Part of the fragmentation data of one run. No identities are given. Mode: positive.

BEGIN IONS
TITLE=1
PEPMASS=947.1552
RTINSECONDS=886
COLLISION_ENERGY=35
927.527 999
690.787 992
527.107 982
645.969 953
425.128 924
563.115 921
477.454 919
350.961 878
271.716 807
183.899 774
182.992 661
END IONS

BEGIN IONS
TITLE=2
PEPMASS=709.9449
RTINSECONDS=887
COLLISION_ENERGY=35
496.273 999
664.462 862
608.398 580
552.335 498
495.269 392
89.060 389
440.210 383
439.206 269
383.144 255
384.148 250
133.087 237
327.080 153
551.336 147
665.462 146
END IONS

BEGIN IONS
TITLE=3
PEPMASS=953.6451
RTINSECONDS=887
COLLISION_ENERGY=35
918.906 999
945.958 948
246.880 889
264.820 877
241.987 861
591.675 859
631.804 853
282.037 798
429.338 782
189.898 705
174.107 692
133.999 655
147.091 594
END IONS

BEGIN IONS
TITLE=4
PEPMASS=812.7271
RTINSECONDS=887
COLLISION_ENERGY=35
812.725 999
795.699 407
529.402 80
165.091 31
510.838 23
695.676 22
249.195 21
507.422 21
745.954 21
156.807 20
266.991 19
155.012 18
107.948 17
156.866 16
END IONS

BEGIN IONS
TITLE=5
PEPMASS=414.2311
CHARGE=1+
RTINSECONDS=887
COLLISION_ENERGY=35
414.231 999
121.065 103
358.736 85
104.081 80
273.886 79
177.839 78
301.939 77
END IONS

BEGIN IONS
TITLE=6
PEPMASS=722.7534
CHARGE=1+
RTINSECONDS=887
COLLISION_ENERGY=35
722.752 999
663.455 29
495.264 25
607.398 18
627.701 17
561.800 17
324.260 17
291.326 17
95.937 17
171.131 17
119.893 17
672.299 16
END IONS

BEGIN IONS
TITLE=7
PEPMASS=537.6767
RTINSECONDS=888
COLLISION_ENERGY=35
282.278 999
89.059 249
281.294 172
299.305 133
472.400 89
198.048 89
114.065 84
260.232 84
177.111 80
END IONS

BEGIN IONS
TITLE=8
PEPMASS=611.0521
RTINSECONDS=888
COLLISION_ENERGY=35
89.059 999
105.094 481
319.763 418
328.278 417
576.270 385
98.136 382
END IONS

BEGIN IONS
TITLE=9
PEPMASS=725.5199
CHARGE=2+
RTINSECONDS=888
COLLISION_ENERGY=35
173.461 999
133.085 375
177.112 130
1258.898 102
221.138 90
1281.776 75
1378.714 69
748.300 67
310.983 65
529.048 63
551.695 62
134.089 62
339.083 61
168.878 61
END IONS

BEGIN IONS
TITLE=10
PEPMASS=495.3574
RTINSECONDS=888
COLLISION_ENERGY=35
89.060 999
133.086 999
339.219 634
393.288 554
352.746 492
366.205 466
212.851 462
134.820 421
117.080 415
END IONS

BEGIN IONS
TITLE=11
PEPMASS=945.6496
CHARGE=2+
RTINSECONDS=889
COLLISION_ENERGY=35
173.457 999
173.467 325
660.362 105
642.421 99
988.982 89
323.355 86
214.946 85
554.010 83
189.857 77
255.282 75
245.021 75
154.320 72
END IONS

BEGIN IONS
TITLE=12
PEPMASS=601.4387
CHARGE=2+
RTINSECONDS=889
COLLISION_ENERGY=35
173.464 999
133.086 849
417.260 388
173.455 339
672.236 267
1002.700 227
591.254 220
585.434 214
416.260 212
177.112 208
405.734 206
134.089 197
278.732 196
323.362 192
END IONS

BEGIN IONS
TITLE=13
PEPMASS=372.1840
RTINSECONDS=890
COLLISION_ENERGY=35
372.184 999
106.065 157
133.086 137
89.059 130
327.201 113
73.028 85
254.083 78
147.065 72
185.139 72
144.115 71
87.015 71
226.147 70
73.049 68
84.060 65
END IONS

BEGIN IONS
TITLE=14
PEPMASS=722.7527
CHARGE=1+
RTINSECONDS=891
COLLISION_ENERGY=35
722.753 999
663.451 35
495.270 27
174.160 24
235.248 24
262.233 23
507.887 22
216.057 21
362.324 21
215.099 20
249.720 19
143.186 18
END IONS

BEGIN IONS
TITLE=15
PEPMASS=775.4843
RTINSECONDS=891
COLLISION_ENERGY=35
111.091 999
133.086 894
89.059 874
190.819 720
488.794 708
561.267 702
269.824 623
156.013 559
END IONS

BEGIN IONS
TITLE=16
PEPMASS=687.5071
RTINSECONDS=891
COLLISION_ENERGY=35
89.059 999
133.086 765
328.046 409
189.076 385
461.754 382
570.039 374
552.975 371
195.244 352
END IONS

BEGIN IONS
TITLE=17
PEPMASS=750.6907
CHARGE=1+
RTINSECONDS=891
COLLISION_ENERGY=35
750.689 999
298.256 48
709.382 44
222.878 41
233.287 36
END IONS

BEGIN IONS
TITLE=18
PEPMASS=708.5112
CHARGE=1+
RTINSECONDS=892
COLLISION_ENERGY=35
665.466 999
89.060 823
133.086 817
496.273 814
497.275 662
156.834 407
240.916 358
609.395 357
432.454 316
541.122 316
END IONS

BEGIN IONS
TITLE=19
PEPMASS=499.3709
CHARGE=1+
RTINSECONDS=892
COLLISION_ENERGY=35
105.070 999
89.059 985
133.085 867
166.866 443
198.844 435
167.038 414
END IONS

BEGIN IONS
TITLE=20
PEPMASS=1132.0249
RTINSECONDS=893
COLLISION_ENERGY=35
338.651 999
988.166 975
463.654 939
313.136 833
816.160 824
304.913 725
147.827 711
138.000 649
134.910 623
END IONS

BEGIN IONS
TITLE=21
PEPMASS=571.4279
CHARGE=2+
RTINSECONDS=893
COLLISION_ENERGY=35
173.456 999
173.466 927
573.363 725
133.085 485
555.435 351
371.227 344
373.233 249
177.112 243
372.230 192
1092.666 141
931.619 130
353.580 127
370.907 125
310.079 122
END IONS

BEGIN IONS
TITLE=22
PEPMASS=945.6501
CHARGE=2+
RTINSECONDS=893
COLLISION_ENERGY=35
173.458 999
173.467 181
1474.455 75
1142.635 67
622.123 67
1254.916 66
182.920 59
175.812 53
179.208 51
163.274 49
194.717 48
156.339 45
END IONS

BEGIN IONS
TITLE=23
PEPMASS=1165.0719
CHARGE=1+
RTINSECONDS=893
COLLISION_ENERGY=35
121.101 999
109.101 773
177.163 620
428.188 532
163.148 531
659.318 503
149.132 494
189.164 437
499.755 427
522.007 426
283.768 422
135.116 412
201.861 403
223.916 377
END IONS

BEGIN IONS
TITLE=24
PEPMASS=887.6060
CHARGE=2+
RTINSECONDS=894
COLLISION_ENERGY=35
173.457 999
147.358 687
147.367 341
147.329 259
147.378 231
147.348 228
147.339 227
532.194 223
601.049 221
202.567 214
287.680 214
724.781 208
224.725 207
146.579 167
END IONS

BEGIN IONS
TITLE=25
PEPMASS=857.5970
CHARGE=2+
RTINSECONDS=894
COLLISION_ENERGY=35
173.462 999
1358.088 65
1060.569 60
860.783 58
780.807 58
675.047 57
949.566 57
756.709 56
726.505 56
219.384 56
672.214 54
204.250 54
810.917 53
421.766 50
END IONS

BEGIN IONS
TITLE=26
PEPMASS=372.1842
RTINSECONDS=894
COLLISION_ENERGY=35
372.184 999
89.059 160
106.065 134
73.028 89
88.953 77
END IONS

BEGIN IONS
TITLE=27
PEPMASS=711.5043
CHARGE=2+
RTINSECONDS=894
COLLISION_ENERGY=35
173.457 999
713.668 372
173.467 319
355.069 221
133.085 186
356.071 153
484.473 135
185.999 127
174.040 127
364.309 125
159.462 119
207.220 114
END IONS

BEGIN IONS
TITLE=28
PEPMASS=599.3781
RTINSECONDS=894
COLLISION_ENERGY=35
89.059 999
133.086 497
282.189 442
309.128 384
332.797 381
564.379 374
582.505 360
355.672 352
352.736 343
301.357 342
558.481 341
87.044 310
END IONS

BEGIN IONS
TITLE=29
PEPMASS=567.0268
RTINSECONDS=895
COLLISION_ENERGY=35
133.085 999
310.310 487
369.438 418
195.919 394
461.538 387
282.279 371
376.081 360
89.060 358
144.090 346
342.816 341
82.098 314
END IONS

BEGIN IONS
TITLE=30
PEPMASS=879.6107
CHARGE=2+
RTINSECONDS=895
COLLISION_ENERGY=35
173.457 999
147.357 582
173.466 469
147.366 412
147.346 303
881.620 291
147.337 280
1216.261 253
743.508 239
391.851 208
218.452 205
848.548 201
147.422 196
147.377 188
END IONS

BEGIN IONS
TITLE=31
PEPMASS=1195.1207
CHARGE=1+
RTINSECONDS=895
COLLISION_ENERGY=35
121.101 999
889.376 532
416.942 519
135.117 516
418.429 500
311.683 411
123.117 408
186.884 402
161.133 397
149.133 367
156.807 350
141.860 333
125.140 280
117.891 256
END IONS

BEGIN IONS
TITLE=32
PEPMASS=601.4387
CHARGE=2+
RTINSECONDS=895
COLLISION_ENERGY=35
173.459 999
133.085 587
147.363 454
147.353 391
417.260 273
134.089 230
416.256 221
147.342 213
147.373 185
1172.291 185
1033.022 182
467.166 169
147.382 157
537.536 157
END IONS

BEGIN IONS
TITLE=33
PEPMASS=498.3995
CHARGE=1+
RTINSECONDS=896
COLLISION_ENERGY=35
89.059 999
133.086 622
133.007 425
282.166 400
339.077 380
71.019 352
122.126 343
END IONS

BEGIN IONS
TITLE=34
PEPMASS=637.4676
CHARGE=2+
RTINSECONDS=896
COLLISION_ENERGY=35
173.458 999
133.086 221
173.467 189
299.061 149
1247.408 144
1085.971 133
639.556 132
1136.406 131
639.662 129
366.988 128
266.052 124
300.063 122
308.515 118
330.611 112
END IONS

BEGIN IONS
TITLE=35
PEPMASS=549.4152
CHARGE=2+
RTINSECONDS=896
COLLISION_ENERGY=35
551.631 999
173.462 580
147.362 283
147.352 142
147.382 100
147.372 97
147.342 93
698.560 91
453.595 85
197.636 82
223.709 81
445.895 81
206.216 80
147.305 75
END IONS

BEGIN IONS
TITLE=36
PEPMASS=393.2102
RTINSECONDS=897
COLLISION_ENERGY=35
393.210 999
80.947 277
174.156 189
67.020 186
153.911 185
284.843 185
132.851 181
252.173 180
310.887 167
265.975 165
END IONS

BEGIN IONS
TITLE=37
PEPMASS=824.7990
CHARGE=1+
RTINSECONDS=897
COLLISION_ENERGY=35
824.799 999
551.502 73
686.972 20
540.696 20
366.774 19
625.613 19
554.562 18
259.174 18
611.020 18
231.133 17
180.958 15
191.073 15
END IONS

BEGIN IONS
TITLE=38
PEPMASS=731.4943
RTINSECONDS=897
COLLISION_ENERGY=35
89.060 999
341.216 597
239.869 571
528.170 568
535.103 557
146.028 545
291.181 545
251.303 541
653.779 527
123.949 510
460.747 506
120.083 497
281.768 484
120.883 458
END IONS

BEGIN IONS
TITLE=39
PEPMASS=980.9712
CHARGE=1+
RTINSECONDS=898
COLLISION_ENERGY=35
947.939 999
320.086 790
684.834 769
509.963 683
179.020 654
161.926 589
171.108 571
140.909 514
128.915 462
END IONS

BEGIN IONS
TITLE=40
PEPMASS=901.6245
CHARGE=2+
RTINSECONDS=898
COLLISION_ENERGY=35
173.462 999
603.533 159
283.362 87
792.328 78
630.089 77
257.898 75
629.426 72
522.038 69
484.873 68
567.205 67
269.805 67
176.416 60
153.645 57
163.018 56
END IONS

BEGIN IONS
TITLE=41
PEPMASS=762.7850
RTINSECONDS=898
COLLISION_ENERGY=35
762.784 999
502.766 25
572.780 18
591.343 18
272.936 17
137.058 14
128.127 12
94.036 11
89.059 10
END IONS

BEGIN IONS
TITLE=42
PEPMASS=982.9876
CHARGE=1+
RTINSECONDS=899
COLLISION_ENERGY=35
529.738 999
652.490 956
395.740 952
547.944 946
218.159 894
427.457 891
204.154 839
487.936 821
120.014 629
119.104 601
97.078 558
END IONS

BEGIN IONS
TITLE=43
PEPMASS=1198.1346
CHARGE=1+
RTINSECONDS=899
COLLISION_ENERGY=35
1188.425 999
1180.092 950
593.202 925
1113.719 910
233.079 827
266.123 776
177.203 748
135.938 681
112.024 572
END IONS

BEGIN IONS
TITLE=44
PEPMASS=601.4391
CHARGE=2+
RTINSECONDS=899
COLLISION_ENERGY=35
173.463 999
133.086 514
147.363 438
147.353 356
173.454 231
147.373 229
147.343 197
390.886 180
897.484 177
666.709 166
147.384 156
385.957 155
270.196 155
177.112 143
END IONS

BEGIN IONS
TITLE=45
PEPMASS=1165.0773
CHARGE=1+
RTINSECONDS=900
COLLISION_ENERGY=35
147.116 999
121.101 868
802.040 829
549.423 811
109.101 799
677.229 786
615.269 764
435.102 761
407.149 707
579.221 687
286.167 669
781.029 653
408.872 652
123.116 639
END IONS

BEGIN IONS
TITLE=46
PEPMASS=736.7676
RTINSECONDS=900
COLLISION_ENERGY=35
736.768 999
483.934 14
169.872 11
229.933 10
130.083 9
123.960 8
END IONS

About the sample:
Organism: Homo sapiens
Instrument: Obitrap ID-X Tribrid
Sample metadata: clinical group: deceased body donor; method: reversed-phase C18, positive ESI, lipidomics; decomposition stage: Skeletonised; material: tibial bone; time: 219 days post-mortem
Data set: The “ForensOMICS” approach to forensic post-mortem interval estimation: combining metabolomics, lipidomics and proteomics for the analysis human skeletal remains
